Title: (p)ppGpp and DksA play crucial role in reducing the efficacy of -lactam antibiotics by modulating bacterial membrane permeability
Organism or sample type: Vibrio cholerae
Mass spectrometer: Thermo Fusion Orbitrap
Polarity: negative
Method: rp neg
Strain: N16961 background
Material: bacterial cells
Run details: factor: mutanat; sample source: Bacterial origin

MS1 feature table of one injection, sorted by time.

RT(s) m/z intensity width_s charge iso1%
495 302.9912 9.3e3 50 - -
495 372.9018 8.1e3 73 - -
495 173.9261 5.9e3 20 - -
495 260.9805 4.4e3 11 - -
497 305.0231 3.3e4 80 - -
497 211.0000 2.4e4 76 - -
497 334.9975 1.6e4 53 - -
497 381.0195 1.5e4 62 - -
497 248.9993 1.1e4 27 - -
497 321.9969 6.7e3 18 - -
497 595.8597 6.1e3 32 - -
497 283.0213 6.0e3 53 - -
499 326.9035 2.3e4 314 - -
499 91.0142 1.7e4 16 - -
499 90.9936 1.4e4 52 - -
499 408.8872 7.3e3 94 - -
499 343.0025 6.3e3 11 - -
499 204.9246 5.7e3 71 - -
499 215.0138 5.2e3 9 - -
501 463.8962 1.9e4 126 - -
501 282.9779 8.7e3 23 - -
501 185.0031 6.7e3 11 - -
501 232.9844 5.2e3 11 - -
501 267.0264 5.1e3 12 - -
503 209.0043 3.7e4 30 - -
503 206.9887 3.5e4 18 - -
503 309.9969 3.2e4 20 - -
503 293.0068 3.1e4 25 - -
503 255.0263 1.7e4 87 - -
503 310.0015 1.6e4 32 - -
503 175.9594 1.4e4 216 - -
503 91.0115 1.3e4 71 - -
503 230.9890 9.9e3 27 - -
503 233.9307 5.6e3 14 - -
504 304.9868 2.9e4 60 - -
504 204.9894 2.2e4 28 - -
504 208.9843 2.1e4 25 - -
504 243.1240 1.8e4 7 - -
504 261.0168 1.3e4 16 - -
504 277.9951 1.1e4 44 - -
